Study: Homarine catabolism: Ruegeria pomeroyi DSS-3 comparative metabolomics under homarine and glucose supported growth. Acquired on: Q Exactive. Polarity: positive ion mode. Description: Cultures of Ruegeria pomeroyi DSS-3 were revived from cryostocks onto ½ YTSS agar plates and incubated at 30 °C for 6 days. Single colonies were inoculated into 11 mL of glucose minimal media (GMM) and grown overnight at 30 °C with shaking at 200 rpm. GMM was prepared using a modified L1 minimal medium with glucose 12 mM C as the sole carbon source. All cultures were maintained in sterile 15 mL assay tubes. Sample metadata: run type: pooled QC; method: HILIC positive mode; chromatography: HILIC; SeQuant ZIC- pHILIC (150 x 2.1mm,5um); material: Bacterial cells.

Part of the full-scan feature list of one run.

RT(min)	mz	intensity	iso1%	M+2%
10.78	232.0190	5.4e4	-	-
10.79	365.1051	3.8e4	-	-
10.79	227.1023	2.1e4	-	-
10.80	188.0552	3.2e4	-	-
10.83	316.1880	4.2e4	-	-
10.84	203.0524	1.4e5	-	-
10.86	355.0735	6.9e4	-	-
10.87	87.0922	1.0e5	-	-
10.87	102.0665	2.3e4	-	-
10.87	117.1023	2.1e4	-	-
10.88	193.0945	1.9e4	-	-
10.88	377.0555	3.0e4	-	-
10.88	244.0790	2.1e4	-	-
10.90	62.9824	2.9e4	-	-
10.91	162.0759	3.7e4	-	-
10.92	123.0553	4.4e4	-	-
10.92	210.9976	2.3e4	-	-
10.93	138.0661	2.0e4	-	-
10.94	95.0244	8.4e4	-	-
10.96	146.0924	2.1e4	-	-
10.96	272.1424	2.0e4	-	-
10.96	109.1014	2.6e4	-	-
10.98	162.0085	2.4e4	-	-
10.98	147.5407	3.0e4	-	-
10.98	367.0936	2.9e4	-	-
10.98	63.0639	2.1e4	-	-
10.99	60.0581	1.2e5	-	-
10.99	127.0867	1.9e4	-	-
11.00	193.0582	3.0e4	-	-
11.00	352.2591	2.2e4	-	-
11.00	116.1071	2.1e4	-	-
11.00	226.1587	2.0e4	-	-
11.00	359.0908	4.4e4	-	-
11.00	130.1281	2.6e4	-	-
11.00	168.1209	2.3e4	-	-
11.00	147.1699	3.9e4	-	-
11.00	139.1229	3.9e4	-	-
11.00	170.0554	3.0e4	-	-
11.01	171.0510	3.8e4	-	-
11.01	164.0668	3.8e4	-	-
11.01	137.0376	2.8e4	-	-
11.01	60.0673	2.3e4	-	-
11.01	79.0422	2.2e4	-	-
11.01	337.1090	9.3e4	-	-
11.01	247.0355	3.4e4	-	-
11.01	112.0508	3.4e4	-	-
11.01	110.0715	2.5e4	-	-
11.01	135.1015	2.1e4	-	-
11.01	186.0355	2.1e4	-	-
11.01	157.1699	1.9e4	-	-
11.02	147.0430	4.7e4	-	-
11.02	112.1123	3.6e4	-	-
11.02	187.0303	3.4e4	-	-
11.02	146.9835	2.8e4	-	-
11.02	152.0508	2.7e4	-	-
11.02	477.1611	2.3e4	-	-
11.02	66.0345	2.0e4	-	-
11.02	112.0395	5.9e4	-	-
11.02	149.0830	4.3e4	-	-
11.02	192.0435	3.6e4	-	-
11.02	91.0587	5.2e4	-	-
11.02	147.1090	4.7e4	-	-
11.02	313.1431	3.0e4	-	-
11.02	201.1960	2.7e4	-	-
11.02	95.0188	2.1e4	-	-
11.03	86.0491	3.1e4	-	-
11.03	155.0424	2.9e4	-	-
11.03	232.1193	2.9e4	-	-
11.03	358.1636	2.9e4	-	-
11.04	207.0141	5.8e4	-	-
11.04	134.1003	5.8e4	-	-
11.04	147.5407	4.3e4	-	-
11.04	130.4361	3.3e4	-	-
11.04	131.0471	1.2e5	-	-
11.04	85.0289	8.3e4	-	-
11.04	75.0559	8.0e4	-	-
11.04	146.6137	4.5e4	-	-
11.04	129.6654	2.6e4	-	-
11.04	106.0527	2.3e4	-	-
11.04	125.0823	1.9e4	-	-
11.04	123.1169	1.9e4	-	-
11.04	315.1271	1.5e5	12	-
11.04	85.0765	3.3e4	-	-
11.04	226.9924	2.1e4	-	-
11.04	110.0603	1.9e4	-	-
11.05	88.0762	1.2e5	-	-
11.05	125.0710	6.1e4	-	-
11.05	331.0920	4.1e4	-	-
11.05	131.0815	2.9e4	-	-
11.05	198.1487	2.9e4	-	-
11.05	94.0655	8.1e4	-	-
11.05	95.0132	3.9e4	-	-
11.05	132.0565	3.9e4	-	-
11.05	91.0546	3.5e4	-	-
11.06	293.1451	1.0e5	-	-
11.06	123.0805	2.5e4	-	-
11.06	123.8774	2.0e4	-	-
11.06	139.0916	1.9e4	-	-
11.06	172.0795	1.6e5	-	-
11.06	97.0843	2.9e4	-	-
